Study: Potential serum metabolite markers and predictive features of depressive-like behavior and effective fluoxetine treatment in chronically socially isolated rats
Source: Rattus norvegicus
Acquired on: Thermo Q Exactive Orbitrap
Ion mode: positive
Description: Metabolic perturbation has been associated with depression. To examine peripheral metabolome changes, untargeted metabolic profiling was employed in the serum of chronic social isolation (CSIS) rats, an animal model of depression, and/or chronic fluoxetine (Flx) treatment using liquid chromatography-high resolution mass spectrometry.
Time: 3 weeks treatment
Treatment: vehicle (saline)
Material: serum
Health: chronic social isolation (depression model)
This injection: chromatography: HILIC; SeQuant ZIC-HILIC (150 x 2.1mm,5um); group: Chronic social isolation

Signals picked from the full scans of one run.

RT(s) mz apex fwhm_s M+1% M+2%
755 74.0964 1.6e6 36 - -
755 229.1178 1.2e6 33 10 -
755 144.9819 1.2e6 215 4 -
755 61.0398 8.2e5 33 - -
755 74.0600 6.9e5 136 - -
755 60.0558 5.5e5 90 - -
755 141.1132 5.2e5 90 - -
755 130.1588 5.0e5 26 - -
755 402.1255 4.4e5 20 19 8
755 120.0806 3.8e5 109 - -
755 212.1001 2.3e5 13 - -
755 60.0446 2.3e5 20 - -
755 124.0887 1.3e5 30 - -
755 158.1173 1.1e5 89 - -
755 406.1323 9.9e4 20 - -
755 860.4695 9.9e4 20 - -
755 76.0756 7.4e4 307 - -
755 342.3356 5.3e4 43 - -
755 156.0418 4.3e4 56 - -
755 366.3356 3.5e4 47 - -
755 356.3514 3.3e4 90 - -
755 77.0700 2.7e4 86 - -
755 155.9736 2.6e4 30 - -
755 144.0476 2.6e4 53 - -
755 116.0662 2.5e4 30 - -
755 291.1179 2.5e4 20 - -
755 170.1285 2.3e4 80 - -
755 82.0651 2.2e4 23 - -
755 127.0500 2.2e4 53 - -
755 294.9381 2.1e4 17 - -
755 122.0598 2.0e4 20 - -
758 302.2066 1.7e5 33 - -
758 188.0550 1.4e5 10 - -
758 112.0993 1.3e5 13 - -
758 126.0547 6.8e4 297 - -
758 143.0812 6.2e4 106 - -
758 380.2550 5.3e4 99 - -
758 118.1224 3.6e4 79 - -
758 151.0614 3.1e4 86 - -
758 86.0234 2.7e4 254 - -
762 142.0497 9.0e4 16 - -
762 83.0804 6.2e4 46 - -
762 371.3145 3.1e4 103 - -
762 281.1059 3.0e4 50 - -
762 132.0805 2.3e4 99 - -
762 100.0721 2.2e4 40 - -
762 162.0911 2.1e4 83 - -
762 154.0860 2.0e4 76 - -
765 70.0651 1.3e6 10 6 -
765 214.0584 1.1e6 13 - -
765 373.1796 1.1e6 13 - -
765 200.1026 7.2e5 10 - -
765 177.1001 6.7e5 13 - -
765 115.0864 6.3e5 13 - -
765 114.0548 5.2e5 13 - -
765 141.0656 2.8e5 13 - -
765 160.0733 2.8e5 13 - -
765 395.1617 2.7e5 13 - -
765 271.0481 2.6e5 13 - -
765 177.0866 1.6e5 20 - -
765 181.0584 1.4e5 20 - -
765 153.0631 1.3e5 13 - -
765 417.1433 1.2e5 13 - -
765 130.0973 9.2e4 13 - -
765 651.2437 6.5e4 20 - -
765 148.0966 3.6e4 106 - -
765 251.1849 3.3e4 103 - -
765 787.6009 2.5e4 90 - -
765 815.6959 2.4e4 40 - -
765 703.5723 2.2e4 36 - -
765 119.0832 2.0e4 23 - -
765 215.1176 1.9e4 43 - -
768 220.0664 8.1e5 20 - -
768 120.0654 6.2e5 13 - -
768 104.0704 4.5e5 46 - -
768 288.1910 9.6e4 30 - -
768 222.0676 5.8e4 251 - -
768 167.0893 5.4e4 103 - -
768 236.0404 5.0e4 16 - -
768 202.1071 3.0e4 70 - -
768 205.0969 2.5e4 90 - -
768 158.1537 2.5e4 86 - -
768 129.0738 2.1e4 56 - -
771 114.0661 1.1e6 66 - -
771 286.1390 1.6e5 10 - -
771 288.0740 1.6e5 26 - -
771 758.5676 1.3e5 179 - -
771 270.0636 1.3e5 30 - -
771 83.0528 9.2e4 23 - -
771 191.0659 8.7e4 13 - -
771 288.0534 6.4e4 10 - -
771 103.0864 3.9e4 601 - -
771 146.1173 3.1e4 90 - -
771 256.0907 3.1e4 90 - -
771 128.0816 3.0e4 93 - -
771 118.0747 2.3e4 40 - -
775 401.1732 2.1e5 13 - -
775 110.0599 8.8e4 106 - -
775 126.0218 8.0e4 76 - -
775 834.8865 7.4e4 23 - -
775 121.0840 4.2e4 99 - -
775 100.0392 4.2e4 205 - -
775 274.0914 3.9e4 23 - -
775 182.0810 2.9e4 106 - -
775 121.0646 2.8e4 50 - -
775 112.0392 2.2e4 76 - -
775 183.1127 2.1e4 26 - -
775 199.1075 2.0e4 73 - -
778 266.1592 2.7e5 13 - -
778 270.0999 2.3e5 10 - -
778 89.0684 1.6e5 10 - -
778 175.0711 1.2e5 13 - -
778 292.1018 3.9e4 43 - -
778 320.1631 2.6e4 13 - -
778 250.0915 2.1e4 20 - -
781 403.2292 1.1e6 13 16 -
781 238.0447 6.3e5 13 - -
781 260.0265 3.1e5 13 - -
781 298.1003 3.1e5 10 - -
781 305.1449 2.3e5 10 - -
781 180.0864 1.4e5 20 - -
781 138.0547 9.2e4 60 - -
781 320.0822 7.5e4 13 - -
781 140.0105 5.3e4 13 - -
781 268.1019 3.6e4 27 - -
781 205.0412 2.8e4 96 - -
781 174.1122 2.3e4 57 - -
781 198.0039 2.2e4 50 - -
781 152.1069 1.9e4 43 - -
785 235.0921 4.1e5 13 - -
785 342.0641 5.5e4 13 - -
785 835.3886 5.1e4 20 - -
785 154.0584 2.2e4 50 - -
788 180.0216 1.3e5 182 - -
788 138.1023 9.3e4 20 - -
788 215.1023 7.4e4 13 - -
788 141.9831 6.4e4 156 - -
788 160.0755 4.8e4 123 - -
788 169.9770 4.6e4 79 - -
788 241.0289 3.7e4 53 - -
788 220.0812 3.6e4 20 - -
788 200.9961 3.2e4 57 - -
788 92.0368 2.4e4 46 - -
788 170.0810 2.1e4 43 - -
788 204.0865 1.9e4 17 - -
791 133.0606 1.4e5 13 - -
791 243.0946 5.7e4 20 - -
791 89.0708 4.1e4 60 - -
791 228.0073 2.3e4 53 - -
795 104.1068 1.7e6 17 - -
795 158.9638 8.2e4 57 - -
795 180.9895 8.2e4 119 - -
795 354.9311 3.9e4 27 - -
795 338.1549 3.6e4 20 - -
795 188.0915 3.3e4 96 - -
795 274.2734 2.8e4 57 - -
795 172.0965 2.8e4 90 - -
795 156.1017 2.3e4 90 - -
795 91.0518 2.0e4 40 - -
795 195.9932 2.0e4 37 - -
795 134.0711 1.9e4 43 - -
798 74.0964 1.5e6 20 - -
798 61.0398 8.8e5 70 - -
798 88.0756 8.4e5 116 - -
798 84.0806 6.5e5 115 - -
798 169.0969 5.7e5 23 9 -
798 146.9801 5.3e5 231 - -
798 130.1589 4.7e5 27 - -
798 152.0704 4.6e5 26 10 -
798 246.0943 1.9e5 33 - -
798 171.1125 1.6e5 13 - -
798 224.1125 1.4e5 40 - -
798 124.0887 1.4e5 53 - -
798 134.0598 9.0e4 30 - -
798 124.0756 6.5e4 33 - -
798 81.0472 5.2e4 50 - -
798 267.1712 4.4e4 106 - -
798 180.1017 3.4e4 172 - -
798 183.0096 3.4e4 278 - -
798 191.0400 2.2e4 57 - -
801 277.0459 2.9e5 13 - -
801 184.1443 8.4e4 17 - -
801 206.1019 7.1e4 37 - -
801 151.0863 6.8e4 33 - -
801 256.1749 2.0e4 90 - -
805 241.0483 1.8e5 13 - -
808 238.1545 3.3e5 13 - -
808 288.1911 1.7e5 23 - -
808 243.1447 1.5e5 13 - -
808 698.3403 1.2e5 13 81 -
808 262.1029 6.3e4 17 - -
811 582.2922 3.7e5 20 58 -
811 266.1593 2.4e5 13 - -
811 227.1385 1.6e5 13 - -
811 668.3342 5.0e4 13 58 -
811 245.1603 3.3e4 13 - -
811 82.0652 2.1e4 47 - -
811 406.3282 1.8e4 53 - -
815 74.0964 1.5e6 23 - -
815 632.8159 9.8e5 17 58 -
815 120.0654 4.3e5 20 - -
815 76.0393 3.9e5 23 - -
815 104.0704 3.2e5 73 - -
815 352.3200 4.0e4 93 - -
815 189.0730 3.8e4 80 - -
815 254.1494 3.6e4 27 - -
815 216.9223 3.4e4 37 - -
815 123.0806 2.9e4 73 - -
815 123.0914 2.5e4 50 - -
815 153.9931 1.9e4 30 - -
815 215.1175 1.8e4 20 - -
818 309.1287 1.0e5 13 - -
818 238.0888 6.1e4 103 - -
818 474.2549 5.7e4 17 - -
818 88.0505 5.3e4 106 - -
818 393.2968 5.1e4 47 - -
818 80.9479 4.6e4 43 - -
818 391.2832 3.4e4 99 - -
818 238.0825 2.5e4 47 - -
818 139.0500 2.5e4 90 - -
818 165.1019 2.0e4 17 - -
818 181.0081 1.8e4 40 - -
818 243.9411 1.8e4 37 - -
821 777.3743 3.3e5 13 68 -
821 135.0026 1.4e5 63 - -
821 151.0962 1.1e5 113 - -
821 274.1754 7.4e4 17 - -
821 250.1771 4.9e4 60 - -
821 270.9769 4.6e4 57 - -
821 246.1077 3.2e4 17 - -
825 260.0523 2.0e5 13 - -
825 227.1748 7.3e4 13 - -
825 107.9667 5.5e4 43 - -
828 182.0922 1.1e5 23 - -
828 163.0711 5.5e4 20 - -
828 178.0860 2.4e4 27 - -
831 142.1225 6.1e4 238 - -
831 85.0605 5.3e4 53 - -
831 294.2265 4.4e4 33 - -
831 784.5795 3.7e4 80 - -
835 258.1210 1.1e6 20 - -
835 84.0806 7.1e5 33 - -
835 120.0653 3.9e5 20 - -
835 537.6953 3.1e5 13 - -
835 258.1321 2.5e5 20 - -
835 98.9839 2.3e5 10 - -
835 258.1360 2.2e5 20 - -
835 187.1439 1.8e5 13 - -
835 258.1555 1.6e5 13 - -
835 71.0721 1.4e5 10 - -
835 358.1122 1.4e5 13 - -
835 238.0864 7.6e4 172 - -
835 166.0615 7.3e4 13 - -
835 126.0660 6.3e4 257 - -
835 159.1125 6.3e4 27 - -
835 141.1020 5.5e4 20 - -
835 862.2819 4.9e4 17 - -
835 87.0997 4.4e4 146 - -
835 195.0051 3.5e4 33 - -
835 137.0707 3.3e4 238 - -
835 83.0766 2.7e4 36 - -
838 296.0651 1.5e6 20 8 8
838 124.9994 1.2e6 13 - -
838 259.1071 9.2e5 17 - -
838 221.0180 8.2e5 20 - -
838 64.5263 7.6e5 17 - -
838 130.1588 5.6e5 57 - -
838 665.7445 5.6e5 13 55 -
838 140.0105 4.3e5 13 - -
838 166.0260 4.2e5 17 - -
838 553.1672 3.8e5 17 22 -
838 76.0392 3.4e5 53 - -
838 408.6426 2.4e5 17 - -
838 224.0114 2.3e5 46 - -
838 358.0341 1.9e5 17 - -
838 280.0754 1.8e5 17 - -
838 542.1717 1.7e5 13 - -
838 280.0787 1.6e5 17 - -
838 284.1058 1.4e5 17 - -
838 443.5872 1.2e5 20 - -
838 83.0683 1.1e5 27 - -
838 64.7771 8.6e4 13 - -
838 83.0705 8.6e4 20 - -
838 83.0803 8.1e4 17 - -
838 810.5971 8.1e4 30 - -
838 142.0861 6.6e4 27 - -
838 239.1485 6.6e4 73 - -
838 424.6119 6.2e4 13 - -
838 413.6204 6.2e4 17 - -
838 443.6043 6.1e4 13 - -
838 137.9872 6.0e4 23 - -
838 153.0107 4.4e4 166 - -
838 783.5693 4.3e4 139 - -
838 105.0445 4.2e4 27 - -
838 155.9737 4.0e4 80 - -
838 83.0729 3.9e4 30 - -
838 155.0813 3.1e4 53 - -
838 80.0368 2.9e4 126 - -
838 165.0464 2.7e4 103 - -
838 109.0714 2.5e4 133 - -
838 199.1077 2.4e4 27 - -
838 62.0431 2.4e4 70 - -
841 64.0159 1.6e6 17 - -
841 221.1103 9.5e5 228 13 5
841 185.1281 5.0e5 13 - -
841 605.1809 4.3e5 20 19 -
841 348.0786 4.0e5 23 - -
841 258.1279 3.6e5 20 - -
841 60.0446 2.6e5 26 - -
841 571.1874 1.9e5 17 - -
841 317.1577 1.4e5 23 - -
841 213.1595 1.1e5 17 - -
841 257.9973 1.0e5 13 - -
841 442.6358 9.3e4 17 - -
841 70.0216 7.5e4 17 - -
841 254.0935 6.3e4 251 - -
841 157.0057 6.2e4 53 - -
841 101.0708 6.0e4 27 - -
841 392.1044 5.5e4 23 - -
841 152.0258 3.0e4 188 - -
841 111.0439 2.7e4 43 - -
841 112.1118 2.7e4 30 - -
841 212.0949 2.3e4 33 - -
845 231.1698 1.5e6 17 10 -
845 141.1132 3.6e5 23 - -
845 60.0558 3.3e5 17 - -
845 70.0651 2.8e5 56 - -
845 173.1283 1.1e5 17 - -
845 83.0399 7.6e4 30 - -
845 380.0159 3.9e4 27 - -
845 622.1697 3.1e4 20 - -
848 105.0422 1.3e6 60 - -
848 83.0807 6.0e4 86 - -
848 147.1126 5.9e4 10 - -
848 338.0497 3.4e4 13 - -
848 546.3514 2.6e4 102 - -
851 132.0765 1.1e5 60 - -
851 157.0605 4.0e4 79 - -
851 356.3513 3.9e4 50 - -
851 365.0686 3.8e4 17 - -
851 92.1101 3.4e4 260 - -
851 192.1016 3.1e4 46 - -
851 376.3197 2.6e4 112 - -
855 239.0690 4.7e4 10 - -
855 80.9478 4.4e4 69 - -
855 133.0629 2.5e4 36 - -
855 229.1655 2.3e4 17 - -
855 121.0687 2.2e4 69 - -
858 83.0686 8.6e4 17 - -
858 83.0519 8.4e4 20 - -
858 161.1282 6.5e4 20 - -
861 240.0497 8.6e4 13 - -
861 518.3208 3.1e4 40 - -
861 239.1386 2.7e4 17 - -
861 100.0720 2.3e4 69 - -
861 174.0815 1.9e4 40 - -
864 229.1291 1.5e6 16 9 -
864 130.1589 4.2e5 20 - -
864 251.1109 2.0e5 13 - -
864 135.0026 1.3e5 99 - -
864 209.9457 3.3e4 73 - -
864 136.0480 3.3e4 66 - -
864 202.1071 2.4e4 66 - -
868 125.0151 3.4e5 23 - -
868 120.0806 2.7e5 73 - -
868 296.1268 1.3e5 13 - -
868 217.1542 8.5e4 26 - -
868 166.0973 2.0e4 13 - -
871 245.1855 5.0e5 13 13 -
871 133.1334 2.3e5 16 - -
871 187.1438 8.8e4 16 - -
871 140.0815 2.5e4 125 - -
871 170.1173 2.1e4 30 - -
874 270.9770 3.2e4 56 - -
874 406.3282 1.9e4 82 - -
874 115.0945 1.9e4 46 - -
878 107.9667 4.9e4 56 - -
878 352.3200 3.7e4 399 - -
878 196.0036 2.6e4 99 - -
878 210.1120 2.3e4 73 - -
878 216.9224 2.1e4 59 - -
881 74.0600 5.7e5 105 - -
881 130.1589 5.0e5 23 - -
881 180.0863 2.9e5 13 - -
881 162.0758 2.4e5 20 - -
881 172.1078 1.5e5 13 - -
881 83.0679 1.1e5 17 - -
881 110.0599 8.0e4 145 - -
881 203.1400 6.7e4 10 - -
881 202.0683 3.8e4 13 - -
881 172.0965 2.4e4 86 - -
881 226.1643 2.1e4 86 - -
881 149.0708 2.1e4 40 - -
881 105.9532 2.0e4 36 - -
884 64.0159 1.2e6 66 - -
884 60.0558 4.4e5 86 - -
884 141.1132 3.8e5 17 - -
884 255.1333 2.7e5 40 12 -
884 199.1186 2.3e5 13 - -
884 103.9551 3.0e4 102 - -
